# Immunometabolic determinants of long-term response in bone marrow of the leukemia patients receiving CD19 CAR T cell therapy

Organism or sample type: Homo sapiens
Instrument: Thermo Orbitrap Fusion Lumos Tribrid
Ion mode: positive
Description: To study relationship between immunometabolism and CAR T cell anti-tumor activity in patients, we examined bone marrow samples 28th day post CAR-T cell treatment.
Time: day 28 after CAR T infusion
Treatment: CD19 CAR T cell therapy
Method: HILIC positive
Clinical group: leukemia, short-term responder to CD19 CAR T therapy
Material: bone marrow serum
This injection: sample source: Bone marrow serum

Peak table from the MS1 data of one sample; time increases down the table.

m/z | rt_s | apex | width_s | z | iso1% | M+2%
144.9822 | 213 | 1.5e6 | 82 | - | - | -
139.1229 | 213 | 9.4e5 | 106 | - | - | -
701.5589 | 213 | 6.4e5 | 36 | - | - | -
112.0757 | 213 | 5.6e5 | 27 | - | - | -
292.1183 | 213 | 2.8e5 | 33 | - | - | -
478.3291 | 213 | 2.7e5 | 27 | - | - | -
570.3548 | 213 | 2.5e5 | 13 | - | - | -
272.1502 | 213 | 2.0e5 | 35 | - | - | -
424.3629 | 213 | 1.8e5 | 32 | - | - | -
247.0883 | 213 | 1.7e5 | 45 | - | - | -
145.0760 | 214 | 4.6e5 | 29 | - | - | -
280.1544 | 214 | 4.3e5 | 35 | - | - | -
707.5413 | 214 | 2.9e5 | 17 | - | - | -
267.0837 | 214 | 2.4e5 | 29 | - | - | -
177.0910 | 214 | 2.3e5 | 39 | - | - | -
276.1957 | 214 | 2.2e5 | 30 | - | - | -
151.0614 | 215 | 1.6e6 | 16 | - | - | -
128.1069 | 215 | 4.4e5 | 43 | - | - | -
336.3262 | 215 | 2.7e5 | 40 | - | - | -
80.0495 | 215 | 2.2e5 | 47 | - | - | -
490.2800 | 215 | 5.4e5 | 42 | - | - | -
268.9986 | 215 | 2.9e5 | 6 | - | - | -
370.2951 | 215 | 2.0e5 | 22 | - | - | -
150.0994 | 215 | 1.9e5 | 36 | - | - | -
290.2691 | 215 | 1.9e5 | 36 | - | - | -
178.2876 | 216 | 7.8e5 | 5 | - | - | -
356.1680 | 216 | 4.3e5 | 41 | - | - | -
740.5220 | 216 | 3.5e5 | 20 | - | - | -
704.5221 | 216 | 3.2e5 | 12 | - | - | -
664.4570 | 216 | 2.5e5 | 43 | - | - | -
186.9940 | 216 | 2.0e5 | 13 | - | - | -
311.1857 | 216 | 1.9e5 | 5 | - | - | -
125.0709 | 216 | 1.3e6 | 6 | - | - | -
706.5377 | 216 | 6.0e5 | 19 | - | - | -
583.2544 | 216 | 2.2e5 | 27 | - | - | -
114.0661 | 217 | 9.3e5 | 7 | - | - | -
244.1908 | 217 | 6.0e5 | 39 | - | - | -
362.1573 | 218 | 3.5e5 | 39 | - | - | -
702.5623 | 218 | 3.0e5 | 40 | - | - | -
217.1047 | 218 | 3.3e5 | 8 | - | - | -
136.0618 | 218 | 3.0e5 | 21 | - | - | -
689.5584 | 218 | 1.9e5 | 34 | - | - | -
124.0757 | 218 | 1.7e5 | 21 | - | - | -
125.0709 | 219 | 1.3e6 | 2 | - | - | -
675.5431 | 219 | 4.6e5 | 56 | - | - | -
255.1129 | 219 | 1.8e5 | 33 | - | - | -
91.0542 | 220 | 4.3e5 | 43 | - | - | -
97.0396 | 220 | 3.6e5 | 20 | - | - | -
250.0253 | 220 | 2.5e5 | 39 | - | - | -
265.1565 | 220 | 2.4e5 | 5 | - | - | -
330.2639 | 220 | 2.0e5 | 43 | - | - | -
481.3119 | 220 | 2.0e5 | 36 | - | - | -
174.0743 | 220 | 2.0e5 | 28 | - | - | -
114.0913 | 220 | 1.1e6 | 59 | 1 | 9 | -
137.0709 | 220 | 1.1e6 | 7 | - | - | -
178.2889 | 220 | 7.1e5 | 2 | - | - | -
352.3210 | 220 | 4.7e5 | 41 | - | - | -
663.4535 | 220 | 4.7e5 | 37 | - | - | -
704.5777 | 220 | 4.6e5 | 38 | - | - | -
178.1227 | 220 | 1.8e5 | 35 | - | - | -
125.0709 | 221 | 1.3e6 | 3 | - | - | -
86.0600 | 221 | 7.1e5 | 12 | - | - | -
123.0804 | 221 | 3.9e5 | 40 | - | - | -
264.1463 | 221 | 3.0e5 | 38 | - | - | -
211.9930 | 221 | 2.6e5 | 21 | - | - | -
212.1645 | 221 | 2.1e5 | 37 | - | - | -
270.1028 | 222 | 4.5e5 | 36 | - | - | -
301.0895 | 222 | 1.9e5 | 40 | - | - | -
101.0597 | 222 | 1.9e5 | 44 | - | - | -
172.1332 | 222 | 2.5e5 | 45 | - | - | -
461.2071 | 222 | 2.1e5 | 44 | - | - | -
264.1807 | 222 | 1.9e5 | 12 | - | - | -
184.0639 | 223 | 6.2e5 | 18 | - | - | -
139.0502 | 223 | 5.8e5 | 16 | - | - | -
262.1439 | 223 | 5.3e5 | 39 | - | - | -
462.2026 | 223 | 4.8e5 | 35 | - | - | -
109.1011 | 223 | 2.4e5 | 35 | - | - | -
103.1310 | 223 | 2.3e5 | 74 | - | - | -
310.2013 | 223 | 2.0e5 | 27 | - | - | -
508.3398 | 223 | 2.0e5 | 49 | - | - | -
168.9825 | 223 | 2.0e5 | 35 | - | - | -
338.3418 | 223 | 2.4e5 | 27 | - | - | -
295.1373 | 223 | 2.3e5 | 39 | - | - | -
191.1431 | 223 | 2.2e5 | 19 | - | - | -
742.5369 | 224 | 3.8e5 | 15 | 1 | 46 | -
207.1240 | 224 | 2.3e5 | 8 | - | - | -
279.1421 | 224 | 4.4e5 | 43 | - | - | -
446.1809 | 224 | 2.3e5 | 38 | - | - | -
242.2117 | 224 | 2.1e5 | 29 | - | - | -
194.1175 | 225 | 8.8e5 | 50 | - | - | -
264.1754 | 225 | 3.6e5 | 32 | - | - | -
267.1423 | 225 | 2.4e5 | 34 | - | - | -
260.0588 | 225 | 2.0e5 | 12 | - | - | -
606.2846 | 225 | 1.8e5 | 20 | - | - | -
229.0038 | 226 | 1.0e6 | 37 | - | - | -
178.2870 | 226 | 5.3e5 | 4 | - | - | -
280.1366 | 226 | 5.1e5 | 40 | - | - | -
121.0647 | 226 | 4.2e5 | 43 | - | - | -
575.2554 | 226 | 2.7e5 | 27 | - | - | -
86.0600 | 226 | 6.6e5 | 6 | - | - | -
